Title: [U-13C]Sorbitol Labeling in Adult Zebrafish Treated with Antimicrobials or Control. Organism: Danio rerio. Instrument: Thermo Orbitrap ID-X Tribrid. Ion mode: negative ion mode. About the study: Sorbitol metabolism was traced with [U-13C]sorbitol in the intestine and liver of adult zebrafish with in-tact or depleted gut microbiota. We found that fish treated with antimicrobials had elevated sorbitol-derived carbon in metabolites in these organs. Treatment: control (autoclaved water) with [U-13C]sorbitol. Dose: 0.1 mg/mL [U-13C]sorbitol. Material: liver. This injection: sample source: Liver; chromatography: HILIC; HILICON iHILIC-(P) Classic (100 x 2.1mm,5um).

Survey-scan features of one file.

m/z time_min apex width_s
212.920 13.55 1.0e4 8
278.929 13.55 4.7e3 6
332.862 13.55 4.4e3 5
88.040 13.55 4.4e3 16
338.969 13.55 3.2e3 11
410.859 13.56 2.7e4 8
272.924 13.56 1.9e4 9
141.013 13.56 1.7e4 4
156.951 13.56 1.1e4 17
174.999 13.56 5.0e3 15
117.019 13.56 5.0e3 14
174.977 13.56 3.9e3 2
128.010 13.56 3.4e3 5
314.897 13.56 3.1e3 4
450.813 13.56 3.0e3 5
238.994 13.57 5.1e4 9
178.963 13.57 7.0e3 7
196.983 13.57 5.2e3 10
295.919 13.57 4.5e3 10
121.029 13.57 3.9e3 7
175.040 13.57 3.4e3 5
141.048 13.57 3.1e3 6
213.918 13.57 3.1e3 2
256.949 13.58 9.0e3 8
332.872 13.58 4.6e3 8
216.919 13.58 4.2e3 9
174.981 13.58 4.0e3 8
212.922 13.58 3.8e3 2
79.957 13.58 3.1e3 8
120.039 13.58 1.0e4 7
119.039 13.58 5.9e3 5
174.944 13.58 5.5e3 5
240.992 13.58 5.2e3 6
418.975 13.58 4.4e3 4
174.933 13.58 4.3e3 4
140.963 13.58 3.7e3 6
216.921 13.58 3.3e3 3
296.914 13.59 9.5e3 10
196.934 13.59 6.1e3 8
157.949 13.59 5.8e3 13
414.875 13.59 3.9e3 6
530.819 13.59 3.8e3 5
175.962 13.60 1.7e4 6
182.990 13.60 9.6e3 11
376.964 13.60 5.6e3 3
474.897 13.60 5.4e3 5
125.899 13.60 4.2e3 8
141.048 13.61 5.2e3 8
112.052 13.61 4.3e3 5
149.945 13.61 3.7e3 13
113.000 13.61 3.4e3 4
141.006 13.62 9.8e3 4
141.029 13.62 9.3e3 5
141.027 13.62 8.1e3 4
174.941 13.62 7.3e3 4
174.975 13.62 7.1e3 5
141.070 13.62 6.1e3 9
140.986 13.62 4.9e3 4
239.997 13.62 4.5e3 8
140.997 13.62 3.8e3 5
141.037 13.62 3.0e3 12
78.959 13.62 7.8e4 3
376.919 13.62 2.3e4 9
176.962 13.62 1.6e4 7
278.986 13.62 1.2e4 8
141.025 13.62 9.9e3 7
196.934 13.62 8.5e3 10
141.008 13.62 6.9e3 5
141.003 13.62 6.1e3 2
257.963 13.62 4.4e3 13
432.841 13.63 1.4e4 7
141.008 13.63 8.1e3 7
141.011 13.63 7.8e3 12
262.955 13.63 7.3e3 8
140.964 13.63 7.0e3 6
116.972 13.63 6.2e3 12
514.845 13.63 5.8e3 6
398.901 13.63 5.4e3 6
141.073 13.63 5.2e3 2
360.990 13.63 5.1e3 9
141.088 13.63 4.9e3 6
200.945 13.63 4.6e3 4
320.997 13.64 2.3e4 10
196.946 13.64 1.3e4 2
198.943 13.64 9.0e3 11
458.923 13.64 5.4e3 7
140.957 13.64 3.7e3 13
141.078 13.64 3.6e3 9
299.006 13.64 3.0e3 14
225.024 13.65 3.5e3 9
316.898 13.66 8.7e3 10
127.002 13.66 6.8e3 5
403.001 13.66 6.2e3 8
162.984 13.66 5.2e3 3
116.973 13.66 4.9e3 5
143.991 13.66 4.7e3 13
127.997 13.66 4.0e3 12
372.904 13.67 6.2e4 26
416.867 13.67 1.7e4 14
94.981 13.67 5.0e3 4
